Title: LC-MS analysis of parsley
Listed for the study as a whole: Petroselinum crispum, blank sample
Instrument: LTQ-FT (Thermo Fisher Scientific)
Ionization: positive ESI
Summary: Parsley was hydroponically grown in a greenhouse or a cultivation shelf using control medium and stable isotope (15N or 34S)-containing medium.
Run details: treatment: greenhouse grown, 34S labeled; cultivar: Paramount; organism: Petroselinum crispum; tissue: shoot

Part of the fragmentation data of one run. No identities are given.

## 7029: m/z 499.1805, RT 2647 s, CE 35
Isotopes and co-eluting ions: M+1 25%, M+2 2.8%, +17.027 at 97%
Peak m/z   Int.
261.230    2.1
276.115    3.6
285.195    3.0
304.247    2.9
319.207    3.5
337.294    3.4
353.281    2.9
361.393    2.4
367.380    2.3
433.321    2.6
435.341    5.3
439.772    2.3
441.139    7.4
453.031    25.8
455.235    18.8
463.381    9.1
471.304    3.3
480.473    22.6
481.237    100.0
482.234    4.5
485.730    2.9
489.852    4.0

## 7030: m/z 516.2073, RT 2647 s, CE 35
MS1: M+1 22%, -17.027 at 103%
Peak m/z   Int.
155.135    1.4
163.953    1.7
172.954    5.1
181.066    5.6
191.036    1.4
206.908    2.1
235.088    1.4
241.034    11.2
281.051    1.9
298.887    12.7
309.055    5.6
317.241    6.9
333.924    4.7
335.026    31.8
369.131    64.5
387.030    65.6
441.196    10.8
472.307    1.4
480.540    7.1
481.187    26.4
497.798    13.2
498.804    100.0

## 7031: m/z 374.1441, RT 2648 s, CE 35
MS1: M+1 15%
Peak m/z   Int.
126.952    20.9
134.058    4.4
144.970    5.3
148.971    2.9
171.129    5.4
173.097    1.8
175.095    2.6
188.975    2.2
199.133    7.6
217.037    15.8
230.994    12.9
234.783    7.5
248.006    5.8
249.003    19.0
266.027    5.5
267.004    2.1
302.926    10.5
320.960    40.1
338.146    7.6
338.917    100.0
356.157    5.4
365.442    4.4

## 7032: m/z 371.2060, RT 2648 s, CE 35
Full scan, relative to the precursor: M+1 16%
Peak m/z   Int.
166.860    7.0
192.084    6.3
199.061    8.4
202.001    6.6
209.109    19.0
210.051    33.3
226.991    15.7
236.125    15.8
251.175    6.1
282.171    13.7
286.229    6.3
308.796    12.9
310.895    11.0
326.314    8.9
327.316    10.4
336.176    6.5
341.148    6.8
344.121    9.8
349.733    7.0
354.211    100.0
355.156    23.7
357.874    8.6

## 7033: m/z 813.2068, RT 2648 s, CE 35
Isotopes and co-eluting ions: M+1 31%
Peak m/z   Int.
271.105    34.2
403.055    1.4
433.194    2.0
632.595    1.2
633.293    2.2
645.177    2.3
651.034    3.0
663.197    51.7
681.146    17.7
759.319    1.5
776.675    2.4
777.294    2.3
794.579    14.2
795.229    100.0
796.362    1.0

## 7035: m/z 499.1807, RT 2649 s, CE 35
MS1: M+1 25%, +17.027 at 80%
Peak m/z   Int.
277.152    4.4
303.099    3.9
319.269    5.6
325.914    2.9
327.288    3.3
335.310    4.4
337.252    6.4
345.424    3.1
375.104    2.7
413.224    4.5
421.297    2.8
433.651    3.2
434.953    7.4
441.322    3.2
443.708    2.8
453.253    14.3
455.310    8.4
463.197    10.9
480.704    34.9
481.362    100.0
482.186    2.8
489.745    2.8

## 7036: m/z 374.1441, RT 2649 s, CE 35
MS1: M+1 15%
Peak m/z   Int.
108.996    2.1
126.938    29.9
148.967    4.1
171.021    4.0
175.150    2.6
188.833    4.3
194.796    10.8
199.150    11.7
217.188    14.8
230.907    22.9
233.951    2.1
234.981    12.7
247.009    2.4
248.064    13.6
248.991    11.4
265.884    7.5
303.267    21.6
320.334    15.2
321.055    47.6
328.134    3.3
339.115    100.0
356.372    6.4

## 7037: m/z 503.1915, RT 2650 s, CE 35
Peak m/z   Int.
161.018    7.1
173.107    5.1
175.099    5.5
179.034    4.5
187.119    2.3
191.058    7.3
199.103    3.9
215.162    2.4
216.783    2.9
287.256    2.6
291.162    7.6
295.154    3.7
305.174    4.3
311.096    37.8
323.115    100.0
340.945    21.4
371.043    4.2
414.998    2.5
441.296    4.6
467.134    2.2
484.479    3.9
485.329    27.6

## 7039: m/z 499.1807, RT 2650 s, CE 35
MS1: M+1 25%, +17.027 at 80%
Peak m/z   Int.
252.248    6.9
254.950    3.8
286.301    2.8
299.359    3.0
315.325    2.9
337.213    7.9
338.034    3.9
345.211    3.9
398.318    4.4
427.311    2.4
445.947    11.1
453.546    4.2
454.289    9.8
456.272    7.3
457.795    2.8
464.079    6.9
465.013    5.8
481.050    6.4
482.143    100.0
483.204    18.3
485.190    3.4
491.395    6.7

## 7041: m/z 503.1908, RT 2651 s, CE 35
Peak m/z   Int.
161.035    7.0
173.162    2.0
175.031    9.5
179.156    2.9
186.966    4.3
190.989    3.7
208.956    1.8
217.123    2.5
233.271    1.5
275.216    1.5
279.102    2.5
291.222    12.5
295.285    1.8
311.166    38.0
323.234    100.0
341.099    18.9
370.358    1.5
437.302    2.4
459.239    2.7
471.268    1.7
485.194    16.9
493.970    1.9

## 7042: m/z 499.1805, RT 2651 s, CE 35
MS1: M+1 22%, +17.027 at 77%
Peak m/z   Int.
234.277    6.6
299.070    7.1
320.069    6.2
331.191    7.0
335.079    11.1
339.355    9.0
368.278    8.2
391.257    7.0
392.424    5.6
395.984    11.7
425.361    8.4
433.161    5.8
434.336    20.4
440.378    11.5
445.870    6.3
454.279    8.1
456.471    22.3
457.344    8.2
465.222    5.8
482.171    100.0
483.251    39.5
491.298    20.8

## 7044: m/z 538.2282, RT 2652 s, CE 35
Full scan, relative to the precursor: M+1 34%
Peak m/z   Int.
179.089    2.5
251.253    2.7
272.028    1.5
279.102    7.4
290.158    4.1
311.149    40.8
323.143    23.6
328.188    5.0
328.938    12.9
340.983    23.5
347.848    1.6
358.220    2.5
365.003    1.6
472.738    2.6
476.931    2.2
484.859    2.8
485.504    1.4
494.353    5.0
501.939    12.9
502.858    100.0
519.344    2.3
520.265    10.6

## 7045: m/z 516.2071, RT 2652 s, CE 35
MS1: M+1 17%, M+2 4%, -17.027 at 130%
Peak m/z   Int.
172.881    5.2
300.121    10.4
309.173    11.7
317.056    7.6
335.156    18.2
335.969    14.6
355.201    4.9
369.440    8.1
370.200    31.4
375.432    6.9
387.187    17.4
388.223    44.1
442.195    9.9
445.227    6.1
455.389    5.7
471.385    5.8
473.231    42.0
481.438    7.6
482.208    21.7
499.045    53.2
499.767    100.0
508.235    7.5

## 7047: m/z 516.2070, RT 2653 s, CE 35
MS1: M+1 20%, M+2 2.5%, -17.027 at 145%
Peak m/z   Int.
235.212    3.0
269.179    6.8
298.959    5.2
300.073    6.8
309.233    3.9
310.187    4.8
334.800    9.2
335.924    9.1
337.170    2.7
369.263    7.5
370.211    10.9
387.280    6.4
388.156    17.1
442.155    6.6
455.293    4.0
471.088    2.9
473.201    34.2
480.859    4.0
481.535    4.4
482.195    19.4
498.894    7.9
499.653    100.0

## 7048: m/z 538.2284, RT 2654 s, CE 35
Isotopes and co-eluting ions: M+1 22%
Peak m/z   Int.
187.038    1.5
209.139    1.2
227.163    1.1
279.147    4.7
290.159    2.8
295.271    1.5
311.072    40.7
323.282    18.2
329.118    4.9
340.837    30.9
358.796    1.2
376.207    1.6
388.423    1.3
473.163    3.2
484.398    1.5
485.196    1.1
494.406    4.8
501.918    18.0
502.989    100.0
520.152    6.5
521.274    3.1
529.300    2.0

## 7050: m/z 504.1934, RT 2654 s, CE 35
Peak m/z   Int.
161.073    1.2
162.109    1.4
175.014    1.6
177.033    1.1
178.877    1.1
220.864    1.2
265.200    1.5
279.140    1.2
283.159    4.3
292.155    1.4
311.141    3.2
312.138    10.1
323.121    6.5
324.176    23.5
325.146    100.0
341.986    7.4
459.254    2.5
486.069    8.7
487.165    1.7

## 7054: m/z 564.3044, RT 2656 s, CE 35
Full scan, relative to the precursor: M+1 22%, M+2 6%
Peak m/z   Int.
191.084    2.7
203.059    1.4
205.054    1.5
234.979    4.0
249.028    3.9
279.083    2.7
293.116    3.1
323.149    2.3
334.949    2.8
337.111    3.9
378.993    2.5
381.074    1.4
422.903    1.8
467.098    1.2
468.915    3.7
483.034    4.1
510.959    100.0
528.303    1.9
529.012    3.3
546.221    4.0
547.316    1.3

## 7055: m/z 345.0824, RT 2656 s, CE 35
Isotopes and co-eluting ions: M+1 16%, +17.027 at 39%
Peak m/z   Int.
241.069    100.0
327.242    2.2

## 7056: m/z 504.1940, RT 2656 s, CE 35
Peak m/z   Int.
160.829    2.1
175.132    2.1
177.209    1.2
237.130    1.1
283.222    2.1
291.179    1.4
292.106    2.7
311.123    3.5
312.225    11.9
323.179    7.9
324.173    26.9
325.172    100.0
342.175    7.7
375.065    1.3
414.042    1.1
485.711    3.5
486.394    3.9

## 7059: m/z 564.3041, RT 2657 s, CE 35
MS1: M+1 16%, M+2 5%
Peak m/z   Int.
191.019    3.4
203.056    2.2
204.980    1.9
235.034    4.5
248.961    4.8
279.073    3.0
292.985    3.8
321.143    1.2
323.019    3.3
335.013    2.5
337.003    4.4
379.077    2.5
381.049    2.3
422.984    1.6
425.093    1.3
466.983    2.0
468.997    4.1
483.209    3.7
510.303    11.2
510.997    100.0
528.795    4.9
546.212    4.3

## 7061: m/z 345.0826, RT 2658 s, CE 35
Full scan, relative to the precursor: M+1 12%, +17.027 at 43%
Peak m/z   Int.
241.012    100.0

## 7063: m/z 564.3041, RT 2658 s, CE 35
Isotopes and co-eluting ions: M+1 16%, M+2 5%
Peak m/z   Int.
190.957    1.7
203.032    1.7
234.954    3.7
248.928    3.5
271.111    2.4
278.853    2.7
293.036    2.8
323.150    1.7
334.909    1.6
337.111    2.3
378.975    2.7
381.115    1.7
422.788    1.6
468.969    3.5
483.062    3.5
510.440    17.6
511.104    100.0
512.028    13.4
528.299    5.1
529.048    5.2
546.263    4.5
547.301    1.9

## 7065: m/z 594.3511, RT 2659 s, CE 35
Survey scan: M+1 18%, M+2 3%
Peak m/z   Int.
190.972    6.9
235.065    6.3
278.996    6.8
323.072    3.7
366.947    4.3
430.030    2.5
499.025    7.7
512.084    1.5
513.109    1.7
541.097    100.0
575.426    1.6
576.230    2.0

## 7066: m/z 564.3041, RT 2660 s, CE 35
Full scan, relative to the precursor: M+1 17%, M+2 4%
Peak m/z   Int.
191.092    2.1
203.092    1.6
204.950    1.1
234.945    4.1
248.936    2.2
279.002    3.1
292.943    3.5
323.028    2.4
334.949    1.7
336.990    3.2
379.033    1.8
381.084    1.3
422.918    1.1
468.930    3.8
483.031    3.5
510.385    13.0
511.040    100.0
512.095    14.2
528.248    2.3
528.906    6.8
546.246    4.5
547.249    1.8

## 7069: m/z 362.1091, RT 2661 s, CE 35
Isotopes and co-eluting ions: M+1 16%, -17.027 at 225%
Peak m/z   Int.
152.100    13.8
158.079    25.0
222.161    11.0
241.059    13.8
262.805    23.0
274.029    25.7
288.198    16.6
290.171    27.6
296.262    12.2
305.140    9.9
306.193    24.0
312.210    31.2
316.176    30.4
318.366    27.0
325.993    33.2
333.133    17.2
334.194    25.1
335.171    18.2
344.380    100.0
347.224    14.8
352.655    63.7
353.889    20.3

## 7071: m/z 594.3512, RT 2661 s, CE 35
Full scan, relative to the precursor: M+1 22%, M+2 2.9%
Peak m/z   Int.
190.997    6.2
234.921    7.1
278.924    6.2
323.021    4.9
367.070    3.5
430.084    1.2
498.990    7.9
511.901    1.3
541.037    100.0
576.147    1.3

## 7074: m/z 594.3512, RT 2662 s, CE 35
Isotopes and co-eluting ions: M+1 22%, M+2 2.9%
Peak m/z   Int.
190.988    4.4
192.033    2.9
234.962    2.5
235.953    2.5
278.945    3.2
280.063    2.5
323.059    1.6
324.129    1.7
367.268    2.6
368.171    1.8
431.044    1.3
498.304    1.0
499.371    1.4
500.140    8.8
542.035    100.0
577.473    1.9

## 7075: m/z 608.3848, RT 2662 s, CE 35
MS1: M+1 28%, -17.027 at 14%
Peak m/z   Int.
295.177    1.3
309.121    1.2
339.167    1.8
383.063    1.5
471.297    1.5
473.132    1.5
498.977    1.6
517.151    22.9
573.116    1.3
591.163    100.0

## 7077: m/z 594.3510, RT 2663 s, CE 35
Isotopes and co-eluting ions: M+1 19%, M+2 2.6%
Peak m/z   Int.
191.072    2.3
192.073    2.1
234.907    4.8
236.041    2.7
270.988    2.6
278.845    3.0
279.768    3.1
324.124    1.7
367.152    1.9
368.144    2.6
412.020    2.0
480.248    1.8
498.313    1.2
499.433    2.2
500.110    8.3
514.126    1.1
542.056    100.0
577.191    4.1

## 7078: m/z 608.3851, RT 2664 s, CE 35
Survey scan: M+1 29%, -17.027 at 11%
Peak m/z   Int.
265.069    1.1
278.889    1.1
295.299    2.1
309.142    1.2
339.176    1.6
366.959    1.1
383.220    2.2
427.203    1.2
471.369    1.0
473.297    1.7
517.152    21.0
555.090    1.4
573.087    1.0
591.152    100.0

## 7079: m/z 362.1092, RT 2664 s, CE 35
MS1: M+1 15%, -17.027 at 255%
Peak m/z   Int.
178.085    36.6
192.012    44.5
225.967    30.8
239.177    22.2
245.309    24.8
247.183    22.1
272.131    22.8
279.260    19.5
281.147    24.8
286.763    75.2
288.131    89.5
292.141    41.6
302.038    52.1
316.236    34.8
318.317    23.5
320.337    31.1
327.293    37.6
334.209    63.0
334.945    26.1
342.214    20.8
344.256    94.8
345.165    100.0

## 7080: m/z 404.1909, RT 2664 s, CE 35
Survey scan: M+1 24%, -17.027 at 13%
Peak m/z   Int.
193.946    17.2
199.972    12.6
221.811    15.1
272.089    12.7
290.247    15.9
296.942    17.2
306.127    30.1
312.368    18.8
313.199    13.1
314.231    15.3
316.293    18.0
334.071    11.0
337.681    36.9
341.091    16.7
342.218    25.6
343.879    15.7
360.243    10.5
377.215    32.8
385.988    100.0
386.658    25.2
388.205    10.7
390.295    11.8

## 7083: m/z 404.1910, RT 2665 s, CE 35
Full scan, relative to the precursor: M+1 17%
Peak m/z   Int.
225.287    7.7
231.987    16.7
242.028    22.7
282.349    9.7
283.932    9.7
302.107    12.7
306.227    48.5
312.922    21.5
316.915    12.7
332.136    16.4
340.766    26.0
345.126    16.0
358.178    24.0
359.243    21.7
360.431    19.3
361.356    22.5
362.376    9.0
372.139    19.6
376.084    15.6
377.071    10.9
385.995    100.0
388.189    23.2

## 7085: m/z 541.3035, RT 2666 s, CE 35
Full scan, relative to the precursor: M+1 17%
Peak m/z   Int.
161.110    7.1
191.008    61.7
195.019    7.2
234.947    43.5
279.023    24.4
333.082    7.0
365.155    8.4
366.811    8.1
376.030    7.6
379.182    11.5
393.389    12.6
394.181    6.1
416.942    10.1
443.333    6.8
451.155    7.6
481.201    13.7
497.184    30.0
498.523    8.5
505.331    10.9
506.123    11.8
523.317    100.0
532.361    7.2

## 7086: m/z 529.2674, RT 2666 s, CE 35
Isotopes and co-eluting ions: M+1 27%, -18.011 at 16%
Peak m/z   Int.
281.175    10.1
310.082    9.2
323.936    8.4
335.362    26.2
353.131    19.7
362.178    9.8
367.155    16.0
372.440    8.4
401.119    16.6
406.217    43.4
421.864    16.3
425.376    8.6
441.216    14.1
443.262    9.6
448.341    19.4
471.290    33.3
481.185    9.2
484.096    9.6
485.182    86.5
511.257    100.0
511.962    19.9
514.306    13.2

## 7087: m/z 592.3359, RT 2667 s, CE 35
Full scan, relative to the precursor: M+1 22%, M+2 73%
Peak m/z   Int.
175.025    2.7
191.144    10.9
202.958    13.2
204.952    7.0
235.076    12.8
247.093    6.8
248.978    12.6
279.048    11.5
293.087    6.2
323.025    4.9
335.120    6.2
337.017    7.5
378.994    5.9
381.024    2.6
430.312    4.9
469.345    3.7
483.212    6.8
510.389    12.4
511.063    100.0
518.348    3.8
574.277    60.6
575.186    9.7

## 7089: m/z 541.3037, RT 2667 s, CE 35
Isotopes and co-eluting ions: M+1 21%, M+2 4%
Peak m/z   Int.
190.958    40.8
235.004    57.2
278.982    11.7
323.021    10.7
361.275    5.4
365.163    7.5
367.055    16.8
379.340    5.5
395.368    5.8
411.173    6.4
442.954    7.1
451.391    8.4
453.291    5.4
462.171    6.7
481.138    7.3
495.398    5.7
497.180    35.0
499.067    30.7
511.167    16.6
513.529    5.4
523.305    100.0
524.337    10.9

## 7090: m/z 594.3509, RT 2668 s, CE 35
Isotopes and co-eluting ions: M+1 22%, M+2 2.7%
Peak m/z   Int.
190.875    3.3
191.961    1.3
192.948    2.9
234.855    1.9
235.990    1.3
236.994    3.1
278.978    1.9
280.113    1.7
281.032    2.8
309.148    1.1
324.017    1.1
324.982    2.5
368.089    1.1
369.097    2.5
412.991    1.4
432.076    5.7
500.265    1.6
501.075    5.6
541.081    3.6
543.043    100.0
578.354    1.8

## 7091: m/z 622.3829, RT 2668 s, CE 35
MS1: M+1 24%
Peak m/z   Int.
189.126    2.2
191.027    20.8
233.036    1.7
235.014    20.6
277.142    1.4
278.927    13.6
321.222    1.4
322.999    11.2
364.937    1.0
366.949    9.3
410.985    1.5
497.079    1.2
499.011    11.0
541.044    100.0
604.223    3.6
605.332    1.6

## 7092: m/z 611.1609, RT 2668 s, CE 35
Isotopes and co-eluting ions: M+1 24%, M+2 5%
Peak m/z   Int.
287.115    2.3
302.256    1.0
317.180    100.0
449.271    3.0
479.161    25.7
517.222    1.7
518.328    1.0
519.147    6.1
593.156    38.5

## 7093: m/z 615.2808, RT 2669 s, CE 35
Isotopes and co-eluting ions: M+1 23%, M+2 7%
Peak m/z   Int.
241.289    1.3
313.992    1.8
395.365    2.1
399.257    1.8
421.250    1.3
427.421    1.2
435.380    1.4
439.048    5.5
439.651    1.1
453.345    4.2
467.316    1.2
469.420    2.4
533.607    2.0
547.383    2.2
555.201    1.7
571.340    8.1
573.420    1.3
579.408    1.7
593.865    1.8
597.288    100.0
598.138    1.1
605.845    3.2

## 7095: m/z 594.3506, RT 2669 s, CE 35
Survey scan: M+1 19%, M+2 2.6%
Peak m/z   Int.
191.023    2.7
192.024    2.1
193.048    4.1
235.079    1.8
236.141    2.3
237.092    3.1
279.010    2.4
279.914    1.3
281.036    3.9
308.979    1.5
325.029    2.8
367.006    1.6
368.077    1.2
369.179    2.3
431.960    5.7
500.399    2.2
501.068    5.5
541.039    3.1
542.411    13.0
543.208    100.0
578.071    1.9

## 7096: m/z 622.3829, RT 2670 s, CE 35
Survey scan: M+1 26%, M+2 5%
Peak m/z   Int.
188.972    2.0
191.030    25.9
233.087    1.6
235.008    25.5
248.952    1.1
277.058    1.5
279.092    15.3
321.284    1.6
322.898    8.4
365.101    1.1
366.938    6.7
409.049    1.7
411.072    1.4
452.720    1.2
499.061    10.6
540.515    14.6
541.144    100.0
604.229    5.0
605.234    2.1

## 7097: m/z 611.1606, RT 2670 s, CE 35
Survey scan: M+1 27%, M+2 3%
Peak m/z   Int.
302.120    1.2
317.117    100.0
449.285    3.1
479.052    28.7
519.153    4.0
592.568    4.7
593.244    16.7

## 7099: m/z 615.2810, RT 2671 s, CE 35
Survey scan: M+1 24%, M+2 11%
Peak m/z   Int.
285.343    2.4
295.966    1.7
304.269    1.3
313.820    2.9
317.068    1.4
365.302    1.0
387.222    1.7
395.188    5.1
411.201    1.2
415.344    1.3
428.097    1.4
439.259    13.6
481.415    1.9
483.254    1.5
485.474    1.5
553.362    1.0
571.120    7.5
587.293    1.3
588.349    2.0
597.312    100.0
599.433    1.2
603.382    2.5

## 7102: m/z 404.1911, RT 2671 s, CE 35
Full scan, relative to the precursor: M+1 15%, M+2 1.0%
Peak m/z   Int.
137.966    4.4
146.107    5.1
174.958    7.8
235.212    5.0
261.186    4.8
285.032    13.5
305.025    7.5
317.239    3.4
324.319    9.0
342.165    4.7
343.263    7.9
345.326    4.9
348.317    3.1
355.332    7.9
359.233    22.2
360.170    4.8
361.324    24.4
373.137    4.3
377.364    15.1
384.038    5.3
387.112    100.0
391.122    3.6

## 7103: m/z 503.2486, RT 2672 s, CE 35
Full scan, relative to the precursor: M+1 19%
Peak m/z   Int.
156.981    7.8
193.156    8.9
208.959    7.0
255.043    11.9
287.325    4.4
291.352    4.3
299.249    4.4
311.192    21.4
321.343    5.0
323.035    55.0
334.172    5.3
341.184    26.2
371.081    9.5
373.400    4.5
445.337    5.0
448.870    4.6
459.132    16.5
461.120    4.8
467.291    10.3
468.260    34.6
485.169    100.0
486.241    30.3

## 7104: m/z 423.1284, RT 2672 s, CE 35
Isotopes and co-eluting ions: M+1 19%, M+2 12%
Peak m/z   Int.
147.134    12.6
218.075    16.9
230.772    22.1
259.259    16.9
260.971    100.0
269.058    9.3
277.130    13.0
284.310    9.9
287.725    17.5
296.258    13.8
301.282    22.8
335.996    11.4
375.957    18.1
379.050    17.4
380.233    16.1
394.789    29.9
404.073    58.1
404.701    15.6
405.370    81.0
406.248    10.7
408.242    20.8
414.731    12.2

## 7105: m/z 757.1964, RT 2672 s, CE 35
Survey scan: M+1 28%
Peak m/z   Int.
271.197    8.9
272.203    4.2
287.033    100.0
291.094    5.1
309.201    35.4
311.064    2.3
329.229    21.4
332.207    2.0
413.138    3.6
431.212    4.7
449.099    87.0
463.140    2.1
541.146    2.5
577.014    4.3
580.383    5.7
581.325    4.5
593.630    2.7
595.021    33.6
721.222    2.4
722.270    2.4
738.211    23.9
739.225    12.1

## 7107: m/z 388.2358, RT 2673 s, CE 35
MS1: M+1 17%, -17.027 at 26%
Peak m/z   Int.
157.932    15.7
225.135    20.9
263.991    15.1
288.783    10.9
303.045    9.7
318.089    12.8
326.030    34.6
329.233    8.2
331.301    11.3
343.000    15.2
351.274    7.4
353.091    46.9
356.213    15.9
357.892    20.9
358.938    10.5
360.069    5.8
370.168    100.0
371.391    58.0
373.365    8.9
374.231    9.8

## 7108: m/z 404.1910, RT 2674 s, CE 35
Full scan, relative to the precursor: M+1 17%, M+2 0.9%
Peak m/z   Int.
213.122    4.7
243.034    2.7
250.256    2.6
285.026    7.3
288.251    2.6
331.223    5.5
339.305    6.2
343.896    3.2
345.157    21.4
347.213    7.3
355.117    5.8
359.169    17.1
362.381    5.1
364.285    6.2
366.905    3.2
370.231    5.2
373.076    18.9
374.262    4.6
377.074    17.1
377.902    7.4
387.195    100.0
391.356    3.7

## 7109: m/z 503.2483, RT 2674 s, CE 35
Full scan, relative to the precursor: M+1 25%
Peak m/z   Int.
175.122    13.3
179.155    6.7
191.190    6.2
209.161    9.9
255.189    9.0
265.159    5.2
311.183    11.0
323.244    86.1
327.158    10.4
341.182    31.5
356.995    7.0
371.152    25.1
374.042    11.2
393.445    5.3
413.204    5.4
427.693    8.0
441.302    13.2
457.346    8.0
459.278    21.7
468.321    52.4
485.234    100.0
486.261    30.7

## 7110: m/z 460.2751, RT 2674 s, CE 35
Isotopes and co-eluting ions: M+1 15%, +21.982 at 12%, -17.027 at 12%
Peak m/z   Int.
147.032    6.8
191.089    5.0
207.088    1.0
235.019    8.5
279.020    7.1
295.099    1.3
322.402    1.9
323.214    8.0
341.176    2.6
367.149    1.9
385.159    1.6
396.860    13.5
443.138    100.0

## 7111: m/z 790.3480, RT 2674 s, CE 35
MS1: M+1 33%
Peak m/z   Int.
249.138    10.7
265.007    11.2
309.127    13.6
345.261    12.3
355.207    27.8
452.465    11.3
456.055    11.3
466.411    12.6
479.921    11.8
562.189    15.1
580.167    9.3
597.339    10.3
613.540    9.5
626.142    33.2
627.448    10.8
629.870    11.0
714.187    18.6
718.352    10.7
735.185    9.8
754.445    43.3
768.508    17.1
772.282    100.0

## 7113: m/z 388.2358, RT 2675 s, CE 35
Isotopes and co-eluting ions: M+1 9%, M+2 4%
Peak m/z   Int.
256.255    1.3
288.328    1.8
299.141    1.4
301.331    2.1
324.150    1.3
339.066    1.0
344.108    2.3
352.919    100.0
361.308    3.0
369.341    1.4
370.344    7.5
371.187    6.2

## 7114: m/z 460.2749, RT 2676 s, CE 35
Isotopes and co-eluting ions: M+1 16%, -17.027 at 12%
Peak m/z   Int.
147.020    6.8
190.925    5.8
235.120    8.7
279.045    7.6
295.044    1.7
309.068    1.0
322.962    8.0
341.302    2.5
367.088    3.3
396.280    1.2
396.938    15.8
443.250    100.0

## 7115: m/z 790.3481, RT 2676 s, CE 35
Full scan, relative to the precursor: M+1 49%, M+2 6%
Peak m/z   Int.
306.113    7.1
346.365    8.0
366.251    13.2
491.209    10.7
500.972    11.0
563.034    13.9
580.260    11.2
591.258    15.5
593.232    11.6
599.120    12.7
626.254    20.8
641.607    7.1
642.656    17.7
688.130    7.5
704.893    11.2
728.164    8.4
729.780    9.1
746.321    69.6
747.661    12.0
754.338    28.1
768.106    20.9
772.068    100.0

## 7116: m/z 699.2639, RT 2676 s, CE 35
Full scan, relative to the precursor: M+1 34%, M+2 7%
Peak m/z   Int.
235.153    5.1
309.190    22.8
311.121    6.6
315.065    5.0
321.238    7.0
322.985    5.4
435.346    4.9
471.111    6.8
501.146    10.4
537.360    5.1
542.903    8.6
585.116    100.0
586.175    16.6
626.465    10.6
627.109    19.8
628.032    6.2
637.084    5.0
663.073    5.4
667.309    5.4
680.264    26.6
681.294    93.8
682.345    8.1

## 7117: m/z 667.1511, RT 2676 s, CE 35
Peak m/z   Int.
234.989    1.6
287.090    100.0
323.097    1.8
327.009    1.4
329.116    1.2
367.139    1.4
449.184    1.0
491.177    4.9
535.190    45.8
543.019    1.0
581.212    1.5
605.055    1.1
623.281    5.1
631.247    4.9
648.595    7.5
649.213    41.3
650.299    4.9

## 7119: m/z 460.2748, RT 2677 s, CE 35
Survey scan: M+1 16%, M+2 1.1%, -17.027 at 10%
Peak m/z   Int.
146.917    5.7
148.090    3.0
190.871    4.8
191.958    2.1
234.929    6.0
235.967    5.6
279.010    4.3
279.998    4.5
295.104    1.0
296.259    1.5
323.368    3.5
324.217    4.7
342.204    1.9
367.313    1.2
368.182    1.8
397.154    3.9
398.110    12.7
443.307    27.6
444.154    100.0

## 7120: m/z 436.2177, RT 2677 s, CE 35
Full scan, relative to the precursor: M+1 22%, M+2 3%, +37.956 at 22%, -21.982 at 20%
Peak m/z   Int.
174.053    2.9
206.946    3.2
229.249    10.0
267.902    2.9
274.230    4.8
312.155    6.8
323.895    2.9
339.289    5.4
347.098    38.6
358.375    4.4
380.195    4.1
390.387    2.4
392.150    9.2
407.080    4.6
408.235    16.8
418.361    100.0
419.292    11.7
422.448    2.9

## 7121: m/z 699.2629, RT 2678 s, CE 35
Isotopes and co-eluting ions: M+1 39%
Peak m/z   Int.
309.126    30.1
320.975    8.1
323.000    20.1
367.362    8.4
411.019    8.9
451.169    9.6
505.118    10.5
518.929    8.6
522.436    10.8
523.444    11.8
546.615    7.8
558.531    7.7
574.576    7.5
585.043    100.0
586.220    32.5
609.180    8.4
613.301    7.9
627.013    43.0
663.314    13.2
666.529    10.0
680.592    58.1
681.333    91.2

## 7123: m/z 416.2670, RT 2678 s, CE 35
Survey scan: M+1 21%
Peak m/z   Int.
190.093    25.0
190.968    16.0
235.022    12.1
287.266    14.1
295.122    26.4
296.817    13.9
328.022    13.2
329.003    10.3
349.727    10.9
352.830    98.9
354.389    14.0
358.288    15.2
368.229    11.0
371.082    21.5
372.156    11.7
373.107    21.9
380.199    20.8
386.235    11.4
388.353    11.9
398.192    100.0
399.262    47.5
401.751    12.9
